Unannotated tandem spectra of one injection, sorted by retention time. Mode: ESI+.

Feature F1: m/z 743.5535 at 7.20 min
81.027 | 27
99.075 | 14
101.090 | 20
115.109 | 34
116.113 | 15
117.089 | 42
173.152 | 100
175.133 | 27
185.131 | 15
214.155 | 86
231.198 | 45
233.173 | 13
243.178 | 43
272.193 | 19
301.219 | 17
359.267 | 14
371.243 | 19
429.284 | 13

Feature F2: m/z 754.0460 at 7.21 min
99.076 | 23
108.082 | 22
117.086 | 20
166.124 | 23
173.153 | 100
185.116 | 24
185.143 | 20
214.155 | 66
272.199 | 45
292.912 | 20
485.350 | 23
514.373 | 19
536.483 | 19
603.415 | 22
679.478 | 22
717.527 | 23
751.579 | 29
754.049 | 97

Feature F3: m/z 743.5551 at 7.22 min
81.024 | 14
87.037 | 9
108.082 | 14
115.108 | 58
117.089 | 45
173.152 | 100
175.132 | 19
185.133 | 28
214.153 | 74
217.183 | 11
231.193 | 19
232.196 | 10
233.174 | 18
243.175 | 31
272.197 | 36
301.214 | 23
371.240 | 9
601.431 | 13

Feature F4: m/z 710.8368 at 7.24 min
113.049 | 3
117.080 | 4
157.122 | 4
166.127 | 8
175.132 | 7
177.119 | 3
233.173 | 4
234.180 | 4
273.190 | 5
290.159 | 4
331.238 | 4
365.136 | 100
366.143 | 24
367.153 | 9
389.246 | 4
396.391 | 4
707.455 | 6
707.576 | 4

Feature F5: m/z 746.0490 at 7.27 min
81.026 | 42
101.090 | 37
115.109 | 73
117.088 | 42
137.106 | 21
166.126 | 28
173.152 | 100
174.155 | 17
175.132 | 54
185.133 | 81
214.155 | 88
231.196 | 39
233.173 | 37
243.176 | 59
272.201 | 53
301.216 | 18
301.719 | 20
371.240 | 25

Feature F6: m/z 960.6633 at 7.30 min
147.048 | 8
273.189 | 9
291.222 | 8
293.195 | 14
301.706 | 13
333.119 | 11
429.082 | 8
540.388 | 10
659.391 | 8
681.050 | 9
749.492 | 11
822.026 | 8
831.078 | 8
869.271 | 8
900.942 | 9
957.663 | 10
958.693 | 11
960.658 | 100

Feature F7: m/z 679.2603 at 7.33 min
115.095 | 1
131.066 | 3
205.001 | 1
211.213 | 1
233.113 | 1
243.089 | 2
334.821 | 1
337.106 | 47
338.108 | 11
339.115 | 1
363.132 | 2
365.137 | 100
366.139 | 29
367.139 | 3
368.138 | 1
543.377 | 1
545.138 | 1
677.469 | 1

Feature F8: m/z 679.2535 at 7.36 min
109.102 | 2
152.150 | 1
215.023 | 1
235.177 | 2
337.106 | 47
338.105 | 11
339.080 | 1
339.110 | 4
365.077 | 2
365.135 | 100
365.186 | 2
366.137 | 18
367.135 | 3
414.997 | 1
437.183 | 2
617.913 | 1
634.808 | 2
635.991 | 1

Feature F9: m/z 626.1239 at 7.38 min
108.081 | 6
117.086 | 8
137.104 | 2
175.133 | 4
232.920 | 3
233.171 | 4
245.941 | 3
266.928 | 3
269.936 | 2
349.968 | 2
393.968 | 3
415.974 | 4
478.989 | 3
540.003 | 3
541.013 | 6
622.030 | 17
623.032 | 100
624.036 | 18

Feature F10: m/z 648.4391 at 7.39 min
101.091 | 1
174.075 | 1
175.132 | 1
186.122 | 1
203.090 | 1
215.152 | 1
234.112 | 1
337.031 | 1
337.104 | 100
338.107 | 11
339.106 | 1
523.370 | 1
563.382 | 1
648.439 | 14

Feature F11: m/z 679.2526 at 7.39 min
234.022 | 1
243.103 | 2
337.106 | 54
338.110 | 8
339.116 | 4
340.114 | 1
364.823 | 1
364.954 | 1
365.135 | 100
366.139 | 23
367.140 | 5
424.264 | 1
447.281 | 1
501.290 | 1
521.247 | 1
616.030 | 2
658.284 | 2
677.437 | 2

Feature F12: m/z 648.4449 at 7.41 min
115.070 | 2
117.086 | 2
141.087 | 1
159.139 | 1
189.157 | 1
214.832 | 2
233.173 | 2
271.245 | 2
279.187 | 2
337.105 | 100
338.109 | 11
496.829 | 2
501.314 | 1
516.346 | 1
604.421 | 1
611.435 | 2
643.073 | 1
648.442 | 21

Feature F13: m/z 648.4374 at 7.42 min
99.073 | 1
101.093 | 2
108.078 | 2
137.106 | 1
175.127 | 2
232.115 | 1
233.172 | 1
335.116 | 1
337.106 | 100
338.108 | 18
338.162 | 1
339.112 | 4
480.818 | 1
487.368 | 1
503.300 | 1
563.385 | 1
622.425 | 1
648.446 | 17

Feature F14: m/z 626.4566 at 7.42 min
87.040 | 6
99.078 | 3
108.081 | 6
115.072 | 3
117.088 | 16
137.105 | 3
175.128 | 12
233.171 | 4
245.938 | 3
246.925 | 4
267.938 | 3
331.956 | 4
333.953 | 3
541.009 | 9
559.037 | 3
622.028 | 6
623.031 | 100
624.033 | 30

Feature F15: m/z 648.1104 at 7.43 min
117.088 | 3
155.024 | 1
213.788 | 2
233.177 | 3
248.162 | 1
267.177 | 1
279.061 | 1
305.870 | 1
310.161 | 1
335.171 | 3
337.104 | 100
338.108 | 12
365.125 | 1
380.750 | 1
387.238 | 2
447.291 | 1
621.424 | 2
648.106 | 30

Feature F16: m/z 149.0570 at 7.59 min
81.031 | 5
88.072 | 7
88.948 | 7
90.889 | 4
99.945 | 5
105.031 | 25
114.961 | 5
115.051 | 5
116.968 | 5
122.973 | 7
128.947 | 6
131.964 | 5
141.088 | 4
141.955 | 10
149.057 | 100

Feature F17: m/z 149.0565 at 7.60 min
84.952 | 3
95.044 | 12
105.030 | 38
106.033 | 7
106.896 | 3
123.965 | 6
128.945 | 3
131.969 | 11
139.964 | 5
149.056 | 100

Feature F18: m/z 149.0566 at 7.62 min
78.993 | 4
105.032 | 11
113.956 | 3
122.967 | 4
128.947 | 4
130.961 | 4
142.995 | 6
149.056 | 100

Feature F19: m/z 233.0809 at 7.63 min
105.031 | 50
146.103 | 8
146.968 | 8
150.928 | 11
153.950 | 8
155.060 | 11
167.167 | 8
169.965 | 8
177.874 | 13
192.979 | 25
207.051 | 10
209.063 | 17
209.989 | 10
216.028 | 10
217.061 | 11
217.938 | 8
218.078 | 9
233.080 | 100

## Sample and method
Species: Homo sapiens
Acquired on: maXis
Study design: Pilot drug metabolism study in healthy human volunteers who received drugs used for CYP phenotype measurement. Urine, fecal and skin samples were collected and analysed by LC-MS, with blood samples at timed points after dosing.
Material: skin
Clinical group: healthy
Dataset: DrugMetabolism
MassIVE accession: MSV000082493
